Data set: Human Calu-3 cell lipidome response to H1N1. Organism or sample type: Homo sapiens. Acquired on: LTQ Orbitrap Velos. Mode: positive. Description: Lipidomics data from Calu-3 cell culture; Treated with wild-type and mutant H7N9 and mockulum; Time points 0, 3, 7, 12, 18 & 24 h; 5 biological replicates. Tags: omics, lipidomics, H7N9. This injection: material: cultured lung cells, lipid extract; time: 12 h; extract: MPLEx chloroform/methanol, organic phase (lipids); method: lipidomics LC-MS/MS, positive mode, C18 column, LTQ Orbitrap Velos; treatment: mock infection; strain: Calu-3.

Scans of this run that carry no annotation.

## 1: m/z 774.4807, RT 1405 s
strong (>30%): 184.0883 757.6754 756.8381
medium (5-30%): 731.8114 738.5288 730.6466 631.6768 716.1844 745.7340 589.7595 689.1714 710.0500 552.6267 520.2721 580.7214 685.3474 658.5051 296.1064

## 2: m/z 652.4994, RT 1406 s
strong (>30%): 635.4401
medium (5-30%): 309.3129 634.6070
weak (<5%): 441.3368 567.1611 616.2350 592.2940 579.4376 434.1969 617.3777 556.2997 507.7062 184.0370 595.1679 509.4261

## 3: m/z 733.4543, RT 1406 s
strong (>30%): 184.0729 191.1425
medium (5-30%): 135.0802 189.1270 151.0748 185.0763 548.2374
weak (<5%): 717.6119 128.9530 92.1033 98.8985 137.9600 144.9982 321.0552 100.0990 155.0352 98.0704

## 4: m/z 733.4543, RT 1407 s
strong (>30%): 184.0558 716.5344 698.3933 715.4143 604.2870 548.4517
medium (5-30%): 677.4747 642.3969 671.9382 673.5229 697.2212 660.5514 547.4693 688.9960 648.3043 659.5052 687.4240 676.5554

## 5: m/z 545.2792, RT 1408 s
strong (>30%): 356.1227 229.0023 184.0732 213.1236 435.1686
medium (5-30%): 183.0415 489.2192 543.7604 526.5615 288.9852 379.1017 207.9981 246.0368 168.0471 275.9482 415.7616 446.9531

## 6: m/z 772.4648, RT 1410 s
strong (>30%): 184.0034
medium (5-30%): 755.5554 713.6484 754.3298 711.9094 736.5574 716.2795 554.2768 712.5367 315.3610 729.2300 336.1087 301.2270 563.3018 744.4240 710.3446 619.4551 714.3639

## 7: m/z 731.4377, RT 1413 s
strong (>30%): 714.5186 713.2644 731.4464
medium (5-30%): 671.3984 699.4457 675.4388 696.3218 658.4347 687.4646 673.5988 607.1832 646.4227 651.9788 597.4010 365.8491
weak (<5%): 672.7029 590.3574 595.3435

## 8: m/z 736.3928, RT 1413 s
strong (>30%): 546.2565
medium (5-30%): 736.3923 356.1214 213.1245
weak (<5%): 191.1427 547.2568

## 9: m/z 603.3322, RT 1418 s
strong (>30%): 435.1691 229.0021
medium (5-30%): 183.0414 379.1064 166.0222 95.0854
weak (<5%): 384.1868 516.3163 109.1010 385.1937 215.1273 121.1009 97.1012 216.1313 460.9580 163.9974 123.1175 422.2645

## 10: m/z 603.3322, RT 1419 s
strong (>30%): 545.2468 435.2077
medium (5-30%): 585.5040 518.2541 313.3337 312.3199 573.2501 558.7232 516.4627 385.3513 397.3232 498.2522 311.3428 441.1688 571.3048 454.1833 272.0456 497.4441

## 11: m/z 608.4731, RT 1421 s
strong (>30%): 591.4966 498.1623
medium (5-30%): 497.0666 309.3042 590.3914 490.3747 499.1927
weak (<5%): 548.0798 374.3806 580.1813 563.8039 592.3463 534.5337 489.2376 441.4079 576.5411 520.3145 523.2205

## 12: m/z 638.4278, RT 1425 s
strong (>30%): 583.2477 527.1851
medium (5-30%): 582.2452 526.1834 380.3167 301.2113 395.0925 394.0913
weak (<5%): 393.0878 184.0714 154.1084 525.1828 385.7139 563.2727 355.9019 407.8718
